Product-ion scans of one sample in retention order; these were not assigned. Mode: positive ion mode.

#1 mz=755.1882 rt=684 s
{"peak_mz": [99.086, 117.097, 157.127, 175.137, 366.235, 380.251, 389.254, 395.258, 409.269, 419.268, 424.275, 438.293, 447.300, 453.298, 453.796, 460.305, 467.312, 467.816, 477.307, 482.322, 482.819, 496.333, 505.341, 511.340, 525.354, 540.364, 569.381, 621.422, 679.463, 706.157, 706.485, 706.823, 707.163, 709.477, 737.508, 755.188], "intensity": [4, 6, 4, 6, 3, 4, 4, 4, 5, 4, 5, 5, 4, 6, 3, 3, 6, 3, 4, 4, 3, 5, 3, 4, 3, 4, 3, 4, 4, 7, 7, 7, 3, 3, 3, 100]}

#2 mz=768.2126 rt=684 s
{"peak_mz": [87.051, 99.086, 115.082, 117.097, 157.127, 175.138, 226.957, 380.250, 388.248, 389.257, 405.248, 409.271, 417.267, 438.295, 438.794, 446.291, 447.299, 467.310, 475.312, 475.813, 489.328, 496.329, 504.329, 505.339, 533.351, 563.379, 579.377, 591.392, 591.895, 621.421, 679.464, 720.828, 721.166, 721.503, 737.508, 753.499], "intensity": [47, 98, 55, 100, 71, 56, 58, 48, 52, 51, 51, 72, 59, 55, 56, 73, 86, 66, 92, 52, 48, 79, 59, 73, 64, 46, 49, 48, 48, 54, 67, 44, 65, 47, 57, 54]}

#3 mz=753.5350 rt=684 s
{"peak_mz": [117.097, 157.128, 175.137, 361.223, 366.233, 380.249, 389.252, 395.255, 409.272, 419.267, 424.280, 438.293, 447.298, 453.295, 467.313, 482.316, 496.335, 505.339, 511.337, 511.842, 525.356, 540.361, 554.378, 563.380, 569.381, 651.433, 679.465, 706.158, 706.492, 706.824, 737.511, 738.507, 750.186, 750.520, 750.765, 750.850], "intensity": [66, 35, 49, 33, 29, 29, 33, 37, 42, 39, 42, 37, 52, 41, 45, 35, 48, 37, 42, 37, 32, 29, 29, 38, 30, 39, 38, 69, 100, 51, 42, 29, 38, 91, 39, 39]}

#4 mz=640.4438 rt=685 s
{"peak_mz": [87.050, 117.095, 133.092, 157.126, 298.978, 373.243, 409.269, 424.277, 431.285, 447.296, 467.314, 467.820, 475.306, 489.328, 504.333, 505.328, 518.348, 519.841, 547.381, 576.388, 576.902, 583.399, 621.428], "intensity": [59, 100, 62, 57, 65, 62, 68, 80, 54, 56, 89, 54, 62, 83, 54, 80, 69, 54, 57, 54, 62, 67, 73]}

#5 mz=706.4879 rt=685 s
{"peak_mz": [117.096, 157.108, 157.126, 175.137, 186.128, 233.179, 313.201, 331.213, 351.228, 371.243, 380.249, 380.751, 389.253, 409.270, 409.772, 438.290, 438.792, 447.295, 448.298, 467.312, 467.813, 496.332, 496.835, 505.336, 506.339, 525.353, 525.856, 554.375, 554.875, 563.378, 583.397, 621.419, 622.422, 679.462, 680.467, 706.488], "intensity": [4, 2, 2, 3, 2, 2, 2, 2, 3, 2, 5, 2, 5, 7, 3, 7, 4, 7, 2, 7, 4, 7, 3, 6, 2, 5, 3, 4, 2, 6, 2, 6, 2, 6, 2, 100]}

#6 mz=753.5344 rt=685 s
{"peak_mz": [99.086, 115.080, 117.097, 157.126, 175.139, 233.180, 361.224, 380.247, 389.252, 395.257, 409.271, 419.263, 424.279, 438.290, 447.296, 453.294, 467.315, 482.319, 482.818, 505.335, 511.339, 535.350, 540.358, 563.379, 621.420, 651.435, 679.463, 706.150, 706.490, 706.820, 707.157, 709.470, 737.506, 750.513, 750.754, 750.844], "intensity": [41, 30, 57, 38, 45, 34, 30, 32, 54, 39, 56, 47, 51, 52, 55, 56, 32, 69, 33, 52, 43, 31, 38, 38, 57, 46, 47, 83, 100, 64, 31, 51, 50, 70, 35, 34]}

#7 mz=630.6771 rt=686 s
{"peak_mz": [117.097, 133.091, 158.971, 226.957, 380.252, 403.252, 405.240, 409.270, 424.278, 431.282, 438.290, 438.799, 446.288, 453.301, 468.297, 482.315, 489.327, 496.337, 519.345, 525.359, 525.860, 526.345, 533.348, 554.372, 555.371, 576.388, 576.887, 583.396, 612.421, 627.186, 627.422, 628.765, 630.674], "intensity": [4, 3, 5, 17, 4, 4, 4, 4, 4, 3, 5, 3, 4, 5, 6, 4, 3, 4, 4, 8, 4, 3, 7, 5, 5, 4, 3, 4, 4, 5, 4, 5, 100]}

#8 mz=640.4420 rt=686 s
{"peak_mz": [115.079, 117.095, 389.252, 407.235, 409.271, 417.268, 431.282, 432.278, 433.283, 438.295, 446.303, 447.288, 467.308, 475.300, 482.320, 496.325, 496.836, 518.342, 518.847, 519.342, 525.359, 533.355, 534.333, 540.359, 548.363, 577.376, 583.399, 621.418, 623.400], "intensity": [41, 43, 47, 39, 53, 48, 34, 34, 36, 100, 38, 65, 63, 40, 35, 49, 47, 41, 38, 46, 53, 39, 36, 38, 35, 35, 42, 69, 37]}

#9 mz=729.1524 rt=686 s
{"peak_mz": [87.050, 115.081, 117.096, 175.136, 186.127, 389.253, 438.289, 489.322, 505.339, 525.349, 689.450, 692.483, 705.473, 706.153, 706.355, 706.488, 706.821, 706.909, 707.158, 707.493, 707.823, 708.161, 710.982, 711.216, 711.482, 713.493, 725.499, 725.705, 725.835, 725.987, 726.047, 726.167, 726.505, 726.839, 727.176, 727.476], "intensity": [2, 2, 2, 3, 2, 2, 3, 2, 3, 2, 3, 2, 2, 100, 2, 100, 70, 2, 42, 13, 5, 2, 2, 3, 2, 2, 71, 2, 94, 2, 2, 79, 42, 16, 4, 10]}

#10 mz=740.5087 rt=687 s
{"peak_mz": [117.095, 157.127, 175.137, 373.237, 380.246, 389.254, 402.260, 409.270, 431.284, 431.785, 433.280, 438.291, 447.294, 460.303, 467.315, 467.810, 489.326, 496.326, 505.334, 518.342, 525.353, 547.368, 549.357, 563.377, 583.394, 621.419, 665.438, 679.461, 720.824, 721.160, 721.491, 721.825, 723.489, 737.500, 738.503, 740.509], "intensity": [5, 4, 3, 4, 3, 3, 3, 4, 5, 3, 3, 6, 3, 5, 4, 3, 4, 3, 4, 4, 3, 3, 3, 4, 3, 3, 4, 4, 12, 10, 8, 3, 4, 6, 4, 100]}

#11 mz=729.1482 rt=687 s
{"peak_mz": [117.096, 175.135, 233.175, 389.248, 429.289, 438.290, 467.307, 489.317, 525.358, 621.417, 679.458, 688.960, 689.211, 706.055, 706.151, 706.372, 706.484, 706.820, 707.155, 707.489, 707.827, 710.970, 711.229, 711.460, 725.149, 725.417, 725.496, 725.740, 725.831, 725.983, 726.167, 726.281, 726.502, 726.833, 727.172, 727.482], "intensity": [3, 2, 2, 3, 2, 2, 3, 2, 2, 2, 2, 2, 2, 2, 71, 3, 74, 57, 29, 10, 3, 3, 3, 2, 2, 3, 65, 5, 100, 4, 77, 2, 38, 16, 7, 8]}

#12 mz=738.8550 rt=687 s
{"peak_mz": [117.096, 175.136, 186.128, 233.179, 380.250, 389.253, 402.259, 409.267, 431.281, 433.281, 438.289, 447.293, 460.302, 460.805, 467.310, 467.814, 489.321, 496.336, 505.338, 518.345, 549.367, 554.369, 563.376, 607.396, 665.440, 679.456, 720.825, 721.161, 721.496, 723.481, 735.505, 735.836, 736.172, 736.499, 736.743, 736.839], "intensity": [40, 31, 23, 22, 27, 29, 20, 23, 22, 22, 27, 31, 36, 23, 20, 21, 36, 23, 21, 26, 22, 22, 26, 22, 23, 40, 61, 40, 28, 25, 93, 100, 70, 75, 26, 22]}

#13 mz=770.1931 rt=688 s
{"peak_mz": [99.085, 117.095, 186.127, 226.955, 359.225, 380.246, 388.245, 405.247, 409.272, 417.270, 417.767, 424.276, 438.288, 446.284, 446.791, 447.292, 467.312, 467.808, 475.313, 475.809, 482.317, 496.332, 504.326, 504.831, 505.335, 521.330, 525.353, 533.349, 533.854, 562.370, 563.373, 621.422, 679.457, 706.150, 737.501, 770.194], "intensity": [5, 5, 4, 6, 4, 4, 5, 4, 6, 6, 3, 4, 6, 5, 3, 5, 4, 4, 4, 4, 3, 4, 8, 4, 7, 3, 3, 4, 3, 4, 5, 6, 4, 3, 5, 100]}

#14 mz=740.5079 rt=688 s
{"peak_mz": [99.086, 117.096, 175.136, 373.241, 389.255, 402.262, 409.269, 431.280, 431.784, 433.281, 438.288, 438.792, 447.291, 460.305, 460.805, 467.311, 489.326, 496.330, 505.332, 518.344, 525.354, 547.365, 549.362, 554.376, 563.377, 583.394, 607.411, 621.420, 665.443, 679.459, 720.827, 721.158, 721.492, 723.489, 737.506, 740.509], "intensity": [3, 5, 3, 2, 5, 4, 4, 4, 3, 3, 4, 3, 4, 4, 2, 4, 4, 5, 4, 5, 4, 4, 3, 3, 2, 3, 3, 4, 3, 4, 6, 6, 3, 4, 4, 100]}

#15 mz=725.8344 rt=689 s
{"peak_mz": [99.086, 117.096, 157.129, 175.138, 186.129, 351.224, 371.241, 380.247, 389.250, 409.270, 409.769, 438.291, 438.792, 447.294, 467.310, 467.810, 496.333, 496.831, 505.335, 525.355, 554.375, 563.377, 621.418, 679.460, 706.150, 706.486, 706.821, 707.153, 707.490, 722.165, 722.226, 722.490, 722.730, 725.832], "intensity": [3, 5, 4, 5, 3, 4, 3, 7, 7, 8, 4, 10, 4, 9, 9, 5, 8, 4, 7, 5, 5, 6, 7, 7, 43, 47, 25, 10, 4, 5, 4, 6, 3, 100]}

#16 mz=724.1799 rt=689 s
{"peak_mz": [87.050, 117.095, 157.127, 175.137, 186.129, 380.251, 380.750, 389.252, 409.268, 438.290, 447.294, 467.311, 467.811, 496.331, 496.832, 505.336, 525.348, 525.852, 554.373, 563.379, 621.418, 679.460, 706.151, 706.486, 706.819, 707.157, 720.826, 721.161, 721.496, 721.829, 721.987, 722.165, 722.228, 722.489], "intensity": [3, 5, 3, 4, 3, 4, 2, 5, 6, 7, 6, 7, 5, 6, 3, 5, 4, 3, 4, 5, 6, 6, 25, 21, 11, 3, 67, 100, 66, 31, 4, 12, 6, 8]}

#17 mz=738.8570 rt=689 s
{"peak_mz": [115.080, 117.095, 175.136, 186.128, 233.176, 373.241, 380.247, 389.254, 402.262, 409.269, 431.281, 431.783, 433.277, 438.291, 447.295, 460.307, 467.311, 467.812, 489.321, 496.329, 505.337, 518.350, 525.349, 547.365, 621.421, 665.446, 679.458, 720.832, 721.157, 723.484, 735.504, 735.834, 736.169, 736.502, 736.735, 736.991], "intensity": [29, 41, 42, 32, 40, 28, 35, 39, 35, 42, 46, 31, 41, 42, 39, 54, 35, 29, 46, 49, 40, 32, 33, 28, 33, 28, 40, 32, 28, 27, 75, 100, 63, 53, 29, 42]}

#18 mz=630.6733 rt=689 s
{"peak_mz": [90.982, 99.087, 117.096, 133.090, 157.127, 158.967, 226.955, 371.242, 380.248, 389.249, 409.262, 431.272, 433.282, 438.291, 446.288, 460.299, 467.310, 487.328, 489.323, 496.333, 505.331, 525.354, 554.868, 555.374, 570.364, 598.394, 607.405, 630.671], "intensity": [4, 4, 4, 3, 3, 3, 12, 3, 5, 4, 3, 3, 3, 5, 3, 4, 3, 4, 4, 7, 4, 4, 3, 3, 3, 3, 3, 100]}

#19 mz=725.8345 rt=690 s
{"peak_mz": [87.049, 99.086, 117.096, 157.108, 175.137, 186.128, 233.179, 351.228, 380.250, 389.254, 409.271, 409.771, 438.292, 438.792, 447.296, 467.313, 467.814, 496.333, 496.833, 505.338, 525.355, 525.853, 554.374, 554.877, 563.376, 583.394, 621.419, 679.459, 680.463, 706.155, 706.488, 706.820, 707.156, 722.162, 722.491, 725.835], "intensity": [5, 3, 5, 3, 5, 4, 3, 3, 8, 5, 8, 5, 11, 5, 7, 9, 5, 9, 5, 6, 7, 4, 6, 3, 7, 3, 6, 8, 3, 25, 30, 16, 9, 4, 3, 100]}

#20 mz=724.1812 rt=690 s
{"peak_mz": [87.050, 99.085, 117.097, 157.126, 175.137, 186.128, 380.250, 389.253, 409.271, 409.776, 438.290, 438.791, 447.295, 467.312, 467.815, 496.333, 505.337, 525.353, 525.856, 554.371, 563.376, 583.395, 621.417, 679.461, 680.464, 706.151, 706.487, 706.820, 720.828, 721.163, 721.498, 721.831, 721.981, 722.165, 722.231, 722.490], "intensity": [6, 5, 9, 5, 8, 7, 8, 9, 12, 5, 11, 6, 11, 9, 8, 10, 11, 7, 5, 7, 9, 5, 8, 10, 5, 24, 29, 14, 64, 100, 62, 33, 7, 15, 8, 8]}

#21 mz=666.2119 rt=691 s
{"peak_mz": [117.096, 158.968, 175.136, 226.953, 371.241, 380.250, 389.254, 405.248, 409.275, 417.771, 438.287, 446.284, 447.292, 467.310, 467.815, 496.333, 496.834, 505.335, 525.352, 525.861, 554.376, 583.396, 591.894, 621.415, 652.683, 663.446, 663.694, 663.944, 664.196, 664.441, 666.211], "intensity": [15, 17, 14, 32, 15, 13, 14, 15, 25, 13, 21, 13, 19, 20, 16, 24, 15, 16, 24, 18, 25, 14, 14, 14, 14, 44, 66, 60, 29, 14, 100]}

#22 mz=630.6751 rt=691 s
{"peak_mz": [89.067, 90.983, 115.081, 117.098, 157.107, 158.970, 226.954, 313.202, 363.198, 380.250, 389.256, 396.242, 409.271, 431.271, 433.277, 438.288, 461.800, 467.316, 467.810, 489.833, 496.334, 496.842, 505.339, 512.333, 518.357, 525.363, 541.351, 554.376, 555.369, 583.397, 607.402, 628.767, 630.676], "intensity": [3, 3, 3, 3, 3, 4, 18, 3, 3, 4, 3, 3, 5, 3, 4, 6, 3, 6, 3, 4, 5, 3, 3, 4, 3, 4, 3, 3, 3, 4, 3, 4, 100]}

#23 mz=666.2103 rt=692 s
{"peak_mz": [87.049, 117.097, 158.968, 226.957, 388.249, 409.268, 417.271, 438.292, 438.796, 447.295, 467.312, 467.814, 475.313, 496.334, 497.322, 504.331, 525.349, 525.847, 554.378, 555.371, 562.371, 583.397, 663.441, 663.696, 663.950, 664.196, 664.436, 666.211], "intensity": [11, 12, 17, 34, 12, 13, 18, 22, 13, 14, 20, 15, 15, 14, 13, 11, 17, 14, 22, 11, 13, 19, 28, 35, 32, 20, 14, 100]}

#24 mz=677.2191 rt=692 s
{"peak_mz": [115.083, 117.095, 175.136, 373.244, 391.230, 410.258, 438.291, 439.291, 467.312, 468.807, 489.331, 496.331, 505.332, 519.339, 525.355, 525.863, 526.350, 554.372, 555.365, 562.369, 583.391, 584.388, 621.412, 641.438, 674.455, 674.697, 674.955, 675.454, 677.219], "intensity": [34, 42, 33, 26, 30, 28, 43, 36, 48, 38, 27, 29, 43, 30, 67, 35, 34, 37, 38, 30, 27, 33, 27, 36, 40, 33, 42, 45, 100]}

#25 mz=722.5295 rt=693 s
{"peak_mz": [87.051, 115.080, 117.097, 157.128, 175.138, 186.130, 233.179, 313.203, 331.215, 342.227, 351.226, 371.244, 380.253, 380.751, 389.255, 409.270, 409.773, 438.292, 438.795, 447.296, 467.311, 467.814, 496.333, 496.835, 505.337, 525.355, 525.858, 554.375, 554.876, 563.380, 583.400, 621.418, 622.423, 679.463, 680.468, 720.829], "intensity": [13, 12, 38, 11, 22, 17, 14, 18, 12, 13, 18, 15, 27, 17, 31, 46, 22, 51, 27, 50, 59, 21, 41, 21, 34, 29, 24, 24, 15, 35, 14, 31, 13, 42, 13, 100]}

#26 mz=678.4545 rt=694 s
{"peak_mz": [117.095, 175.138, 380.245, 402.258, 431.281, 438.296, 446.287, 453.297, 461.296, 467.809, 468.299, 475.811, 482.315, 496.325, 497.325, 504.324, 526.347, 547.368, 554.373, 555.367, 555.865, 562.365, 577.379, 577.881, 578.373, 583.397, 584.383, 591.393, 612.417, 621.417, 675.453, 675.945, 676.445, 678.454], "intensity": [6, 7, 5, 5, 8, 6, 8, 5, 7, 6, 6, 5, 5, 6, 7, 6, 5, 7, 5, 7, 5, 6, 5, 5, 5, 5, 5, 5, 5, 6, 7, 6, 6, 100]}

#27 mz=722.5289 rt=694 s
{"peak_mz": [87.050, 99.086, 115.080, 117.096, 157.109, 157.126, 175.136, 186.128, 215.148, 233.179, 313.204, 351.227, 371.242, 380.248, 389.253, 409.268, 409.771, 438.290, 438.794, 447.294, 448.300, 467.312, 467.812, 496.331, 496.836, 505.335, 525.353, 525.855, 554.375, 563.377, 583.396, 583.894, 621.422, 679.460, 680.463, 720.828], "intensity": [24, 23, 20, 58, 22, 28, 37, 35, 20, 19, 26, 26, 29, 66, 50, 84, 26, 79, 40, 79, 20, 82, 42, 66, 43, 52, 54, 30, 38, 57, 25, 19, 50, 71, 21, 100]}

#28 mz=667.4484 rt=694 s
{"peak_mz": [133.091, 158.969, 175.137, 226.957, 359.226, 380.244, 389.255, 409.269, 438.290, 439.285, 446.286, 447.291, 467.306, 475.308, 496.326, 504.330, 505.335, 525.351, 533.350, 554.371, 562.370, 583.400, 583.895, 591.393, 612.415, 667.447], "intensity": [7, 7, 6, 15, 6, 6, 6, 11, 13, 7, 10, 7, 10, 7, 10, 8, 8, 7, 6, 8, 7, 10, 6, 11, 7, 100]}

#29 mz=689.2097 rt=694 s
{"peak_mz": [89.063, 99.084, 117.095, 133.090, 175.136, 226.954, 380.250, 402.266, 447.288, 483.303, 489.828, 490.324, 496.333, 518.343, 525.359, 526.343, 554.369, 563.369, 583.892, 614.397, 635.420, 665.442, 669.958, 670.206, 670.462, 670.712, 670.960, 679.448, 686.124, 686.456, 686.801, 687.138, 687.472, 689.211], "intensity": [4, 4, 8, 4, 5, 5, 5, 6, 7, 4, 5, 4, 7, 7, 4, 4, 4, 5, 5, 5, 4, 4, 6, 9, 5, 6, 4, 6, 13, 12, 18, 20, 14, 100]}

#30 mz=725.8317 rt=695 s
{"peak_mz": [87.049, 99.085, 117.095, 157.125, 175.136, 186.127, 233.177, 313.201, 351.227, 371.241, 380.248, 380.750, 389.252, 409.268, 409.769, 438.288, 438.790, 447.293, 467.310, 467.813, 496.330, 496.832, 505.334, 525.351, 525.854, 554.372, 554.873, 563.376, 583.392, 621.415, 679.461, 680.462, 706.150, 706.484, 706.818, 725.831], "intensity": [2, 2, 5, 2, 3, 2, 2, 3, 2, 3, 5, 2, 6, 8, 3, 7, 4, 8, 8, 4, 7, 3, 6, 6, 3, 4, 2, 5, 3, 6, 6, 2, 4, 5, 3, 100]}

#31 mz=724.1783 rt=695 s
{"peak_mz": [87.049, 117.095, 157.126, 175.136, 186.127, 233.177, 351.228, 371.241, 380.248, 389.252, 409.269, 409.769, 438.289, 438.790, 447.293, 467.308, 467.814, 496.330, 496.832, 505.335, 525.352, 525.848, 554.371, 554.877, 563.374, 583.390, 583.896, 621.415, 622.422, 679.459, 680.461, 706.150, 706.483, 720.825, 721.158, 721.494], "intensity": [28, 70, 33, 50, 35, 37, 34, 32, 59, 80, 86, 39, 100, 44, 88, 94, 53, 97, 52, 82, 63, 33, 52, 30, 66, 32, 33, 68, 29, 91, 47, 41, 42, 44, 70, 55]}

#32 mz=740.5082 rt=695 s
{"peak_mz": [99.084, 117.096, 157.127, 175.136, 186.129, 373.239, 375.238, 380.247, 389.254, 402.260, 409.269, 431.280, 431.783, 433.275, 438.287, 447.293, 460.300, 467.309, 467.812, 489.321, 489.823, 491.320, 496.330, 505.334, 518.344, 525.350, 547.363, 554.372, 576.385, 607.402, 621.416, 665.443, 679.456, 723.486, 737.499, 740.507], "intensity": [2, 3, 2, 3, 2, 3, 3, 3, 2, 3, 4, 5, 2, 3, 4, 4, 4, 5, 2, 4, 2, 2, 4, 4, 3, 4, 4, 3, 2, 3, 3, 3, 4, 3, 4, 100]}

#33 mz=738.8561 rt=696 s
{"peak_mz": [117.095, 157.126, 175.137, 373.240, 375.235, 380.244, 389.249, 402.259, 409.269, 409.773, 431.280, 433.279, 438.288, 438.789, 447.294, 460.301, 460.806, 467.310, 489.322, 489.823, 491.319, 496.331, 496.837, 505.335, 518.341, 525.351, 547.362, 563.373, 607.400, 621.416, 665.444, 679.458, 723.486, 736.490, 736.739, 736.985], "intensity": [79, 43, 66, 44, 42, 52, 51, 75, 75, 46, 53, 55, 82, 36, 66, 100, 38, 70, 59, 45, 38, 66, 37, 58, 56, 52, 50, 53, 41, 51, 63, 60, 62, 54, 77, 50]}

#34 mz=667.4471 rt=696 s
{"peak_mz": [117.096, 226.953, 409.267, 417.267, 438.288, 446.284, 447.294, 453.293, 467.313, 467.814, 468.304, 475.306, 482.317, 489.322, 496.327, 497.324, 505.328, 511.335, 525.352, 525.853, 526.346, 554.370, 554.868, 562.374, 563.375, 583.395, 612.404, 667.447], "intensity": [7, 13, 6, 7, 10, 7, 7, 7, 8, 5, 7, 6, 6, 5, 5, 6, 6, 6, 10, 6, 5, 9, 5, 6, 6, 6, 6, 100]}

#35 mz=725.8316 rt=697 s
{"peak_mz": [87.049, 117.095, 157.125, 175.136, 186.127, 233.179, 313.200, 331.209, 351.227, 371.242, 380.247, 380.748, 389.251, 409.268, 409.769, 438.290, 438.791, 447.293, 467.310, 467.811, 496.330, 496.830, 505.335, 525.353, 525.855, 554.371, 554.875, 563.375, 583.394, 583.896, 621.417, 622.419, 679.458, 680.462, 706.487, 725.832], "intensity": [2, 5, 2, 4, 3, 2, 3, 2, 3, 2, 5, 2, 6, 7, 3, 10, 5, 8, 8, 4, 7, 4, 5, 6, 3, 4, 2, 5, 3, 2, 6, 2, 7, 2, 3, 100]}

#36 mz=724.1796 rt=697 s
{"peak_mz": [99.085, 117.095, 157.108, 157.126, 175.137, 186.128, 233.177, 313.200, 331.209, 351.226, 371.241, 380.247, 380.746, 389.253, 409.268, 409.771, 438.289, 438.791, 447.292, 467.309, 467.811, 496.330, 496.832, 505.336, 525.352, 525.854, 554.374, 554.873, 563.378, 583.392, 612.414, 621.416, 622.418, 679.461, 680.463, 721.161], "intensity": [26, 68, 29, 34, 56, 40, 33, 32, 29, 28, 31, 56, 27, 79, 77, 36, 88, 43, 100, 91, 57, 93, 59, 81, 74, 40, 57, 32, 66, 37, 27, 95, 27, 88, 33, 39]}

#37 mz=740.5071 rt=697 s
{"peak_mz": [99.086, 117.096, 157.126, 175.137, 373.239, 375.239, 380.248, 389.253, 402.260, 409.268, 431.281, 433.278, 438.289, 438.791, 447.294, 460.304, 460.803, 467.310, 467.811, 489.323, 489.823, 491.321, 496.331, 505.337, 518.345, 525.350, 547.364, 549.358, 554.372, 607.400, 621.419, 679.460, 723.482, 737.241, 737.500, 740.508], "intensity": [2, 3, 2, 3, 3, 2, 3, 2, 4, 4, 5, 4, 4, 2, 3, 5, 2, 5, 2, 4, 2, 2, 4, 2, 3, 2, 3, 2, 2, 2, 2, 3, 3, 2, 4, 100]}

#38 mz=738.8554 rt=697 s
{"peak_mz": [117.095, 157.127, 175.137, 373.241, 375.236, 380.246, 389.251, 402.259, 402.763, 409.268, 431.281, 433.278, 438.288, 447.297, 460.302, 467.309, 489.319, 489.825, 491.321, 496.327, 496.834, 505.337, 518.340, 525.351, 547.365, 554.373, 563.375, 576.382, 607.403, 621.421, 665.444, 679.458, 723.485, 736.489, 736.739, 736.989], "intensity": [76, 45, 67, 44, 48, 51, 68, 64, 45, 55, 82, 79, 72, 64, 100, 91, 82, 50, 46, 67, 51, 74, 68, 65, 57, 46, 54, 46, 49, 52, 60, 66, 85, 78, 65, 73]}

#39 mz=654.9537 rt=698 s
{"peak_mz": [117.096, 226.956, 366.237, 381.241, 381.737, 389.249, 402.262, 424.278, 431.280, 453.293, 461.296, 467.307, 468.302, 482.319, 496.335, 497.318, 511.337, 525.853, 540.356, 547.364, 547.871, 577.368, 591.382, 598.409, 605.406, 651.445, 652.120, 652.450, 652.685, 652.941], "intensity": [38, 60, 52, 51, 48, 60, 45, 45, 46, 46, 42, 42, 38, 77, 74, 43, 56, 41, 45, 43, 41, 46, 43, 45, 45, 75, 43, 69, 100, 71]}

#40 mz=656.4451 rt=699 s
{"peak_mz": [117.095, 216.925, 226.957, 389.247, 403.250, 409.269, 410.264, 417.268, 424.277, 431.283, 438.290, 438.790, 447.297, 467.313, 468.302, 475.309, 489.319, 496.337, 505.328, 525.850, 526.344, 533.354, 540.357, 548.360, 554.380, 555.364, 576.390, 583.391, 584.392, 653.443, 654.431, 656.442], "intensity": [4, 3, 4, 4, 3, 5, 4, 3, 4, 4, 5, 4, 3, 3, 4, 5, 4, 6, 4, 4, 3, 4, 4, 4, 5, 4, 4, 5, 3, 4, 4, 100]}

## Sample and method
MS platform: impact
Method: LC-MS C18 positive ESI, maXis Impact
Run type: pooled QC
Tags: Chagas, fecal, Trypanosoma cruzi
